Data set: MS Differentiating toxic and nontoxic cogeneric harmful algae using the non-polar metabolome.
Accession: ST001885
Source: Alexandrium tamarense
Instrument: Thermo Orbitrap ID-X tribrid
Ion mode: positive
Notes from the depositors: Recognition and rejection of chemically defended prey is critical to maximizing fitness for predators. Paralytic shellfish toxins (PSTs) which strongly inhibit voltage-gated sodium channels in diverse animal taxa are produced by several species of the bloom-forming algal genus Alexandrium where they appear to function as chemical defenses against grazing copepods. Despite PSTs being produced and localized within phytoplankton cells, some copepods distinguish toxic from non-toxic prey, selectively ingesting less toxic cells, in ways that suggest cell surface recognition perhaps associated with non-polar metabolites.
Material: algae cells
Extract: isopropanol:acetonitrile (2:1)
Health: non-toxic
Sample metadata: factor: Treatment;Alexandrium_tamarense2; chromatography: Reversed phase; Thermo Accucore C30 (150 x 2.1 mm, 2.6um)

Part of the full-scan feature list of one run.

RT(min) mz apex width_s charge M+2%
2.88 813.526 2.6e6 4 1 18
2.88 769.489 1.4e6 4 1 -
2.88 718.526 1.4e6 4 1 -
2.88 688.536 1.3e6 4 1 -
2.88 635.467 9.7e5 4 1 -
2.88 866.672 8.3e5 4 1 -
2.88 930.740 7.8e5 3 1 -
2.88 742.477 6.2e5 4 - -
2.89 744.541 4.8e6 3 1 6
2.89 856.594 1.2e6 4 1 -
2.89 1750.036 1.1e6 5 - -
2.89 841.579 9.5e5 4 1 -
2.90 840.641 1.5e6 4 1 27
2.90 530.442 1.4e6 5 1 -
2.90 1005.634 1.2e6 6 - -
2.90 930.540 1.0e6 3 1 -
2.91 437.483 4.8e6 3 1 -
2.91 712.515 4.7e6 6 1 9
2.91 756.541 4.2e6 4 1 10
2.91 850.560 3.1e6 5 1 22
2.91 988.599 3.1e6 3 1 19
2.91 720.520 3.0e6 4 1 10
2.91 696.520 2.7e6 4 1 11
2.91 800.604 2.4e6 2 - -
2.91 902.614 9.9e5 6 1 -
2.91 173.448 9.0e5 4 - -
2.91 812.512 7.0e5 3 1 -
2.91 636.484 6.0e5 4 - -
2.91 612.484 1.8e6 3 1 -
2.91 718.504 1.5e6 3 1 -
2.91 910.683 8.6e5 7 1 -
2.91 1000.599 8.0e5 3 1 -
2.91 642.473 7.9e5 4 1 -
2.91 826.619 7.9e5 4 - -
2.91 748.551 7.8e5 7 1 -
2.91 772.573 7.1e5 4 - -
2.91 725.475 6.7e5 6 - -
2.91 717.470 6.5e5 4 - -
2.92 780.493 1.1e6 4 1 -
2.92 784.573 1.0e6 7 1 -
2.92 701.476 8.2e5 6 1 -
2.92 740.546 7.7e5 4 1 -
2.93 724.551 6.9e5 4 1 -
2.93 640.515 6.5e5 5 1 -
2.94 958.698 2.3e6 6 1 22
2.94 959.561 6.0e5 3 - -
2.95 759.661 1.1e6 4 1 -
2.95 436.342 1.1e6 4 - -
2.95 825.584 7.5e5 4 1 -
2.95 699.460 6.9e5 6 1 -
2.95 437.435 6.6e5 4 - -
2.96 796.615 3.3e6 3 1 14
2.96 871.620 1.3e6 3 1 21
2.96 722.536 1.1e6 6 1 -
2.96 391.366 1.1e6 4 - -
2.96 414.442 8.3e5 3 - -
2.96 442.473 6.5e5 3 - -
2.97 793.487 3.4e6 3 1 12
2.97 846.609 1.8e6 4 1 13
2.97 561.451 7.0e5 7 - -
2.97 624.520 6.4e5 6 1 -
2.97 413.421 6.3e5 4 1 -
2.98 836.604 5.0e6 4 1 17
2.98 720.520 1.4e6 6 1 11
2.98 767.486 1.1e6 4 1 -
2.98 816.562 9.5e5 4 1 -
2.99 790.562 1.8e6 6 1 15
2.99 1583.028 7.3e5 2 1 52
2.99 800.531 7.2e5 4 1 -
3.00 706.719 9.5e5 4 1 -
3.00 664.515 9.4e5 5 1 -
3.00 796.573 7.2e5 4 1 -
3.01 1607.028 3.5e6 3 1 55
3.01 801.553 3.5e6 3 1 15
3.01 633.452 1.7e6 3 1 -
3.01 1611.984 1.4e6 3 1 60
3.01 774.567 1.3e6 4 1 19
3.01 621.472 1.2e6 2 1 -
3.01 752.568 9.3e5 3 1 -
3.01 771.589 8.4e5 3 1 -
3.01 1798.115 7.8e5 2 1 -
3.01 838.527 7.8e5 3 1 -
3.01 1006.698 7.4e5 5 1 -
3.01 1007.571 7.3e5 6 1 -
3.01 1007.860 7.3e5 3 1 -
3.01 882.609 6.9e5 4 1 55
3.01 331.227 6.0e5 4 - -
3.02 746.536 4.0e6 3 1 15
3.02 839.542 8.5e5 3 - -
3.02 752.589 3.3e6 4 1 16
3.02 662.499 2.4e6 9 1 -
3.02 690.531 9.1e5 13 - -
3.02 824.531 8.7e5 3 1 -
3.02 770.614 7.4e5 3 1 -
3.02 714.530 6.3e5 5 - -
3.03 744.520 1.6e6 5 1 -
3.03 736.573 8.2e5 4 1 28
3.04 828.599 7.9e5 4 1 -
3.04 751.491 6.4e5 5 - -
3.05 756.493 1.1e6 4 1 -
